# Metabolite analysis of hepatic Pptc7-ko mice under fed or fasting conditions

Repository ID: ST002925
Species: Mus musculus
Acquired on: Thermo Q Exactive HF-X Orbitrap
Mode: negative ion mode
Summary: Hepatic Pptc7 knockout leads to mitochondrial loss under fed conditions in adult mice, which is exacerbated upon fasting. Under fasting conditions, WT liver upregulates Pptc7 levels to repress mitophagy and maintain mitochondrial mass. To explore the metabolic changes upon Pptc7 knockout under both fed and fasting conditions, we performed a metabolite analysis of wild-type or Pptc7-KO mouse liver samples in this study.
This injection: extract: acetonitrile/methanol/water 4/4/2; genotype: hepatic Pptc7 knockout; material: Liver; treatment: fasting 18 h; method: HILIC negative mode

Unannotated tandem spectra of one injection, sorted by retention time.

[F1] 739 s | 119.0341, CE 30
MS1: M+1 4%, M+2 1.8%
peak_list:
  93.034: 100
  94.029: 90
  61.987: 89
  107.142: 86
  62.990: 86
  67.045: 84
  107.092: 79
  69.899: 77
  80.909: 75
  60.092: 68

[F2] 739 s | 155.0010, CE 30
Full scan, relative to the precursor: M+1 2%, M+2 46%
peak_list:
  59.013: 100
  136.936: 5

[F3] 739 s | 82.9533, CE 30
peak_list:
  82.953: 100
  66.958: 3

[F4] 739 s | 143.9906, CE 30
peak_list:
  61.987: 100

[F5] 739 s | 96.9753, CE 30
peak_list:
  78.958: 100
  96.975: 10
  76.969: 7

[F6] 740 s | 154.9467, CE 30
peak_list:
  59.013: 100
  154.947: 42
  136.936: 4

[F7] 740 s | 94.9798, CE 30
peak_list:
  76.969: 100
  94.980: 29

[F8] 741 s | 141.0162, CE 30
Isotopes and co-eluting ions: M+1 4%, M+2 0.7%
peak_list:
  59.013: 100
  121.104: 4
  64.929: 3
  101.052: 3
  62.926: 3
  61.891: 3

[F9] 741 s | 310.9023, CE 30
peak_list:
  274.881: 100
  292.892: 59
  232.925: 3

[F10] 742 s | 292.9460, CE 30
peak_list:
  274.881: 100
  232.925: 24

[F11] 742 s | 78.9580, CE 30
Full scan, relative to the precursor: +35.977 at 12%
peak_list:
  78.958: 100
  78.912: 1
  79.002: 1
  78.918: 1

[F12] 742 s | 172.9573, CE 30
peak_list:
  154.947: 100
  172.957: 13

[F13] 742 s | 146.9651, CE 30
peak_list:
  61.987: 100

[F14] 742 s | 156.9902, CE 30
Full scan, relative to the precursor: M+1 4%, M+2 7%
peak_list:
  59.013: 100

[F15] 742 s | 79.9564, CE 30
peak_list:
  79.956: 100
  79.910: 1
  80.001: 1

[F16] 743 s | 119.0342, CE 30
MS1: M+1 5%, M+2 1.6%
peak_list:
  61.987: 100
  81.044: 96
  96.012: 83
  110.923: 81

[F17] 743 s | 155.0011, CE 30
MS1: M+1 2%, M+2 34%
peak_list:
  59.013: 100
  136.936: 5

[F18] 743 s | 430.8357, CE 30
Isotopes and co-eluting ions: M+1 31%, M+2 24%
peak_list:
  412.825: 100
  314.874: 4

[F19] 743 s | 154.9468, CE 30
peak_list:
  59.013: 100
  154.947: 47
  136.936: 5

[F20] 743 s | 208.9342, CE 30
peak_list:
  124.007: 100
  61.987: 42
  121.029: 25
  172.957: 14
  154.947: 5
  59.013: 3
  127.000: 3

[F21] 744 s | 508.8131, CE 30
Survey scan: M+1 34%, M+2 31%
peak_list:
  508.813: 100
  490.802: 37
  412.825: 4
  227.053: 1
  227.067: 1

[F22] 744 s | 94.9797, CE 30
peak_list:
  76.969: 100
  94.980: 29

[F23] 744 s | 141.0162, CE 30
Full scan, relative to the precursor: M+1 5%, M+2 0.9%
peak_list:
  59.013: 100
  126.681: 4
  65.922: 3
  98.339: 3
  59.497: 3
  56.474: 3
  52.340: 3
  115.656: 3
  59.428: 3

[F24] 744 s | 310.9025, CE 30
peak_list:
  274.881: 100
  292.892: 57
  232.925: 3

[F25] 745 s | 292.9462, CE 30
peak_list:
  274.881: 100
  232.925: 22

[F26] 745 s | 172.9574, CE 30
peak_list:
  154.947: 100
  172.957: 13

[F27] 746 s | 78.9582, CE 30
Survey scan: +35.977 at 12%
peak_list:
  78.958: 100
  78.918: 1

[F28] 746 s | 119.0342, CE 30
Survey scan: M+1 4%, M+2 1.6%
peak_list:
  57.227: 100
  86.790: 97
  52.277: 95
  94.029: 88
  77.464: 87
  87.401: 80
  108.472: 80
  72.111: 78
  56.236: 75
  57.474: 72
  69.984: 71

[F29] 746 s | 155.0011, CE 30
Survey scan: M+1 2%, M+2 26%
peak_list:
  59.013: 100
  136.936: 5

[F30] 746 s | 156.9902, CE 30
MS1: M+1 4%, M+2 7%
peak_list:
  59.013: 100

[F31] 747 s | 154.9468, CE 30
peak_list:
  59.013: 100
  154.947: 51
  136.936: 5

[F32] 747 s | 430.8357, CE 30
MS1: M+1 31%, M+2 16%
peak_list:
  412.825: 100
  314.874: 3

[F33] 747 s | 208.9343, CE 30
peak_list:
  124.007: 100
  61.987: 37
  121.029: 25
  172.957: 21
  154.947: 5
  208.934: 3
  127.000: 3

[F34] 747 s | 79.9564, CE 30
peak_list:
  79.956: 100
  79.910: 1
  80.002: 1

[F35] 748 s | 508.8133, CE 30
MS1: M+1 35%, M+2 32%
peak_list:
  508.813: 100
  490.803: 39
  412.826: 5
  227.053: 2

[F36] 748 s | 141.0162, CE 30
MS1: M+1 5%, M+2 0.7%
peak_list:
  59.013: 100
  121.107: 3
  71.886: 3
  54.002: 3

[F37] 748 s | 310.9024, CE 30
peak_list:
  274.881: 100
  292.892: 57
  232.925: 3

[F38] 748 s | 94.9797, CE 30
peak_list:
  76.969: 100
  94.980: 29

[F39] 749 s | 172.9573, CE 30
peak_list:
  154.947: 100
  172.957: 13

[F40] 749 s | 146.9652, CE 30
peak_list:
  61.987: 100
  146.965: 3
  62.020: 2
  107.283: 2
  95.695: 2
  132.673: 2

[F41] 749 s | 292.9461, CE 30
peak_list:
  274.881: 100
  232.925: 19

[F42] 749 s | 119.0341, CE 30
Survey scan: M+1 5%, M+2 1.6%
peak_list:
  94.029: 100
  61.987: 99
  111.957: 53
  105.007: 50
  55.057: 49

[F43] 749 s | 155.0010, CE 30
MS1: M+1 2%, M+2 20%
peak_list:
  59.013: 100
  136.936: 5

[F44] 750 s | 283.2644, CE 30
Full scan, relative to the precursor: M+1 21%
peak_list:
  283.264: 100

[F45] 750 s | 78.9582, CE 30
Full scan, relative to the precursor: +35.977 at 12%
peak_list:
  78.958: 100
  78.913: 1
  78.918: 1
  79.002: 1

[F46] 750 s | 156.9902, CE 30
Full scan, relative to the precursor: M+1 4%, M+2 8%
peak_list:
  59.013: 100

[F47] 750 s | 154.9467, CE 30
peak_list:
  59.013: 100
  154.947: 49
  136.936: 5

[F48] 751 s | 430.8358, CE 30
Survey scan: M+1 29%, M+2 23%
peak_list:
  412.825: 100
  314.874: 3

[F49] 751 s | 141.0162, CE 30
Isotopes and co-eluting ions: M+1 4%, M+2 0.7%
peak_list:
  59.013: 100
  67.863: 4
  66.926: 3
  94.413: 3
  78.639: 3
  117.554: 3
  84.858: 3
  126.929: 3
  63.736: 3

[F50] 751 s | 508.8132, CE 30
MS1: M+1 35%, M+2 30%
peak_list:
  508.813: 100
  490.802: 36
  412.825: 5

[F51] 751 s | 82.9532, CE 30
peak_list:
  82.953: 100
  66.958: 4

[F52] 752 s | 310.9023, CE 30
peak_list:
  274.881: 100
  292.892: 56
  232.925: 3

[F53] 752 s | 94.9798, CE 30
peak_list:
  76.969: 100
  94.980: 27

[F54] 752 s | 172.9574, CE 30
peak_list:
  154.947: 100
  172.957: 13

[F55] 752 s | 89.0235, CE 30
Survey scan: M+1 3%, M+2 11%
peak_list:
  89.024: 100
  71.013: 2
  87.008: 1
  76.989: 1
  60.007: 1
  53.053: 1

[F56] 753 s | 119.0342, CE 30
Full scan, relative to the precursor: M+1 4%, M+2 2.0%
peak_list:
  61.987: 100
  94.029: 91
  67.030: 56
  57.005: 53
  117.061: 45

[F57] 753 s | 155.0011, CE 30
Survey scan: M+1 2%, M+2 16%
peak_list:
  59.013: 100
  136.936: 5

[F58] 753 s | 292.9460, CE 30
peak_list:
  274.881: 100
  232.925: 19

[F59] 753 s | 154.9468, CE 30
peak_list:
  59.013: 100
  154.947: 45
  136.936: 4

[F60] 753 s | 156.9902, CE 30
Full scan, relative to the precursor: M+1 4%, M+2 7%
peak_list:
  59.013: 100

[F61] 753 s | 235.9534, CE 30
peak_list:
  61.987: 100
  217.910: 7

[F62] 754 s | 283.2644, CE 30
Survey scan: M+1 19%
peak_list:
  283.265: 100

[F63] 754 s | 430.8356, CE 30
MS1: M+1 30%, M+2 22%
peak_list:
  412.825: 100
  314.874: 2
